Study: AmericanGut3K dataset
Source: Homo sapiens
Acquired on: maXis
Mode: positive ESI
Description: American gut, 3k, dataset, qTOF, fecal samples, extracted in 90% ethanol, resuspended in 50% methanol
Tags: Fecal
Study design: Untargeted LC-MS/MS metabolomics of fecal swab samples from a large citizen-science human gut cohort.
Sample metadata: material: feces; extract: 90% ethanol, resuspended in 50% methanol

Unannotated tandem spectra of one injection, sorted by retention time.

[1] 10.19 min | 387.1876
Mz <- c(90.9792, 216.9232, 252.1906, 271.0811, 304.9851, 341.1929, 385.1115, 385.2209, 385.2556, 385.2897)
rel <- c(23, 43, 17, 16, 16, 23, 20, 30, 96, 100)

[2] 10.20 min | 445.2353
Mz <- c(216.9180, 299.1450, 341.1891, 399.2422, 400.2330, 400.2640, 401.2388, 443.2966, 443.3376, 445.2414)
rel <- c(4, 5, 5, 25, 6, 4, 4, 11, 33, 100)

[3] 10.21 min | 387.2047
Mz <- c(80.9475, 82.9446, 216.9297, 218.9194, 340.7915, 341.1927, 385.1761, 385.2544, 385.2939, 387.1991)
rel <- c(6, 5, 5, 5, 4, 9, 3, 25, 9, 100)

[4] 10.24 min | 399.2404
Mz <- c(101.0973, 124.9985, 189.0466, 199.0700, 219.0240, 261.1378, 295.1868, 299.1628, 353.2163, 397.1860)
rel <- c(44, 11, 9, 78, 11, 10, 10, 100, 9, 9)

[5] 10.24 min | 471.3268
Mz <- c(132.9903, 157.0271, 231.2434, 240.1637, 270.1504, 297.9606, 336.9978, 400.9937, 469.3940, 471.3302)
rel <- c(7, 5, 5, 8, 5, 8, 9, 5, 5, 100)

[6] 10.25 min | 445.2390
Mz <- c(219.2168, 241.1121, 299.1645, 399.1939, 399.2419, 400.2339, 403.2313, 443.2971, 443.3335, 445.2372)
rel <- c(4, 4, 5, 4, 17, 6, 4, 9, 26, 100)

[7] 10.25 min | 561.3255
Mz <- c(172.9819, 226.9474, 282.2750, 457.2683, 537.3670, 558.4055, 559.2339, 559.3800, 559.5199, 561.3253)
rel <- c(9, 6, 7, 5, 5, 12, 6, 75, 48, 100)

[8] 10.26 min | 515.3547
Mz <- c(283.2677, 306.1582, 311.1334, 331.0009, 512.4996, 513.3261, 513.3654, 513.4062, 513.5031, 515.3522)
rel <- c(22, 11, 9, 10, 27, 12, 14, 10, 16, 100)

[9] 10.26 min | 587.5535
Mz <- c(226.2556, 421.2269, 470.3118, 493.9791, 558.0285, 565.8870, 572.9651, 585.8985, 586.0376, 587.5500)
rel <- c(8, 18, 8, 9, 10, 10, 8, 9, 13, 100)

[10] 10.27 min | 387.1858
Mz <- c(80.9465, 162.9971, 168.0542, 184.8899, 192.0705, 341.1952, 343.1934, 385.2133, 385.2511, 385.2887)
rel <- c(24, 21, 9, 9, 10, 17, 13, 18, 100, 45)

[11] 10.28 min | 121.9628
Mz <- c(96.0509, 100.9491)
rel <- c(100, 66)

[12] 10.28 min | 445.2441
Mz <- c(199.0786, 299.1627, 369.4293, 399.2457, 400.2487, 442.3073, 443.2928, 443.3333, 443.3796, 445.2422)
rel <- c(9, 16, 5, 29, 8, 7, 11, 30, 6, 100)
